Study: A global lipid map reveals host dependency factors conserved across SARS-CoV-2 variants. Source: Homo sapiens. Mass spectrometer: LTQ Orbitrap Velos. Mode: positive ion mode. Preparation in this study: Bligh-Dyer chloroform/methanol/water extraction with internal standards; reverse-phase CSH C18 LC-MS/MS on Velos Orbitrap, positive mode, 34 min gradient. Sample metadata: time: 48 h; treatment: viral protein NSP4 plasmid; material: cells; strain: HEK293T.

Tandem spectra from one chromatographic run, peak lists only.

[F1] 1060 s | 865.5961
large, > 30 %: m/z 680.6252
medium, 5–30 %: m/z 679.6443, 778.4228, 780.5397, 847.6423, 865.5908
small, ≤ 5 %: m/z 515.4955, 524.5895, 676.4183, 764.5892, 767.5527, 779.2569, 807.7032

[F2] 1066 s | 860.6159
large, > 30 %: m/z 207.9992
medium, 5–30 %: m/z 120.9667, 283.0207, 653.5541, 675.5356
small, ≤ 5 %: m/z 95.0867, 110.0218, 146.9823, 184.0752, 207.9744, 264.2700, 595.4729, 674.5197, 719.4739, 772.5036

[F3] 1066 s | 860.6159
large, > 30 %: m/z 207.9579, 653.6039, 675.6205, 773.5776
medium, 5–30 %: m/z 258.1433, 283.0174, 518.5148, 536.6796, 603.5693, 674.6121, 759.5677, 762.6165, 772.5674, 778.5466, 801.6741
small, ≤ 5 %: m/z 652.5415, 693.6589, 843.7220

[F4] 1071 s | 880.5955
large, > 30 %: m/z 793.4785
medium, 5–30 %: m/z 292.3189, 324.0327, 465.2396, 509.2099, 558.0097, 635.8185, 659.0746, 699.8791, 735.1747, 763.4748
small, ≤ 5 %: m/z 120.8517, 183.2228, 201.8134, 250.2313, 278.0455, 528.6972, 545.2889

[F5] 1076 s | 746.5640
large, > 30 %: m/z 184.0301
medium, 5–30 %: m/z 185.0403, 186.0420, 622.6204
small, ≤ 5 %: m/z 463.3394, 687.5667

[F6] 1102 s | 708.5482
large, > 30 %: m/z 184.0746
medium, 5–30 %: m/z 185.0781, 186.0789

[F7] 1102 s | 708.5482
large, > 30 %: m/z 184.0153
medium, 5–30 %: m/z 185.0132, 186.0161

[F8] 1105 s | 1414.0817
large, > 30 %: m/z 706.5760, 707.6030, 708.5983
medium, 5–30 %: m/z 720.6370, 721.6167, 722.6500, 890.6600, 1355.1838
small, ≤ 5 %: m/z 889.6548, 891.6638

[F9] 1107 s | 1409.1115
large, > 30 %: m/z 703.6021, 706.4774, 889.5355
medium, 5–30 %: m/z 720.6147
small, ≤ 5 %: m/z 685.6208, 702.9074, 717.6494, 886.7056, 888.0392

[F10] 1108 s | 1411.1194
large, > 30 %: m/z 703.5829, 704.6250, 706.5989, 707.6315, 708.6847, 889.6375, 890.7030, 891.6654
medium, 5–30 %: m/z 705.6780, 720.7539, 721.6931, 722.7474
small, ≤ 5 %: m/z 702.4220, 718.7244, 719.8096, 831.6409, 888.1700, 1352.0914

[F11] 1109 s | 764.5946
large, > 30 %: m/z 184.0362, 623.4912, 706.5765
medium, 5–30 %: m/z 524.3896, 579.5825, 733.7990, 746.6682
small, ≤ 5 %: m/z 480.3978, 624.3406, 721.3849, 734.8050

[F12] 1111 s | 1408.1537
large, > 30 %: m/z 703.5348, 704.5583, 705.5900, 886.5781, 887.6462, 888.6819
medium, 5–30 %: m/z 885.3761
small, ≤ 5 %: m/z 366.8726, 685.5642, 717.5648, 718.6206, 719.6993

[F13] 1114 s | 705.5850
large, > 30 %: m/z 184.0743
medium, 5–30 %: m/z 185.0779, 186.0787

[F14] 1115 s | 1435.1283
large, > 30 %: m/z 703.6538, 732.6299, 915.5836
medium, 5–30 %: m/z 703.0392, 731.9392, 746.6511
small, ≤ 5 %: m/z 685.7657, 717.6688, 886.7798, 914.1989, 916.2433

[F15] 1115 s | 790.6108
large, > 30 %: m/z 184.0170, 605.5509, 610.6334, 649.5939, 732.5790
medium, 5–30 %: m/z 262.2064, 524.3970, 591.6293, 603.6442, 604.6584, 628.6063, 648.4803, 731.9459
small, ≤ 5 %: m/z 598.6478, 606.3525, 747.5178, 772.6083, 773.6619

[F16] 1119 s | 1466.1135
large, > 30 %: m/z 732.5665, 733.5682, 734.5557
medium, 5–30 %: m/z 746.5460, 747.5768, 748.5660, 916.5736, 917.5887, 1407.0510
small, ≤ 5 %: m/z 915.5001

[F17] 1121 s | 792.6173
large, > 30 %: m/z 184.0353, 733.5554, 734.5558, 754.5475, 755.6987
medium, 5–30 %: m/z 185.1021, 607.6014, 609.5632, 640.2928, 651.5991, 774.7636
small, ≤ 5 %: m/z 186.0140, 287.9995, 507.4161, 732.5518, 752.0580, 756.4797, 792.6219

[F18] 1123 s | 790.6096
large, > 30 %: m/z 184.0880, 732.6847
medium, 5–30 %: m/z 524.5646, 605.6953, 649.6896, 731.9804
small, ≤ 5 %: m/z 610.6206, 733.3503

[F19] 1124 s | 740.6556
large, > 30 %: m/z 184.0184
medium, 5–30 %: m/z 185.0030, 186.0340, 599.5421, 722.6593

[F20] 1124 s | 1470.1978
large, > 30 %: m/z 732.4984, 738.6390, 915.5663
medium, 5–30 %: m/z 737.8417, 746.5018
small, ≤ 5 %: m/z 720.6470, 733.3875, 752.6440, 914.2738, 916.6080

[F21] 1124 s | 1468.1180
large, > 30 %: m/z 184.0743
medium, 5–30 %: m/z 185.0780, 186.0788
small, ≤ 5 %: m/z 125.0004, 734.5648, 735.5699

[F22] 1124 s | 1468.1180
large, > 30 %: m/z 732.5858, 733.6356, 734.6429, 735.6295
medium, 5–30 %: m/z 736.6108, 747.6194, 748.6223, 749.5505, 750.7128, 917.6880, 918.6912, 1409.0381
small, ≤ 5 %: m/z 746.5088, 916.7690

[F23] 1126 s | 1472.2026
large, > 30 %: m/z 732.5237, 733.5513, 734.5685, 738.6735, 739.6299, 740.7245, 915.6420, 916.6329, 917.6288
medium, 5–30 %: m/z 747.6991, 748.5251
small, ≤ 5 %: m/z 721.6474, 737.7451, 746.6097, 914.3512, 1413.0864

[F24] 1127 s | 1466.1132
large, > 30 %: m/z 732.5684, 733.5955, 734.5616
medium, 5–30 %: m/z 746.5128, 747.5771, 748.5999, 1407.0485
small, ≤ 5 %: m/z 916.6031, 917.5837, 1406.3354

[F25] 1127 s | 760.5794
large, > 30 %: m/z 184.0744
medium, 5–30 %: m/z 185.0780, 186.0788, 577.5664, 701.5591
small, ≤ 5 %: m/z 146.9826

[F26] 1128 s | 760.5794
large, > 30 %: m/z 184.0422, 701.5903
medium, 5–30 %: m/z 185.0432, 700.7870
small, ≤ 5 %: m/z 186.1397, 577.5749, 702.2213

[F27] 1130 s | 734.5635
large, > 30 %: m/z 184.0487
medium, 5–30 %: m/z 185.0530, 186.0158
small, ≤ 5 %: m/z 482.3918

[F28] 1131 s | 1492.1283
large, > 30 %: m/z 732.6185, 733.5735, 734.5857, 758.5643, 759.5908, 760.6074
medium, 5–30 %: m/z 746.5838, 747.6010, 748.6281, 772.6293, 773.6467, 774.6638, 942.8185, 1433.2335
small, ≤ 5 %: m/z 915.6570, 916.7627, 917.6361, 941.8289

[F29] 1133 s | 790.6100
large, > 30 %: m/z 649.5501
medium, 5–30 %: m/z 184.0233, 605.6771, 732.6190
small, ≤ 5 %: m/z 650.1719, 731.6865

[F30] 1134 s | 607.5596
large, > 30 %: m/z 265.2878, 266.2628, 267.2749, 268.2617
medium, 5–30 %: m/z 135.1284, 136.0887, 137.1183, 149.0869, 151.1600, 165.1871, 247.2311, 248.2873, 249.2622, 250.2706, 321.2819, 322.3475, 532.6755, 533.5922
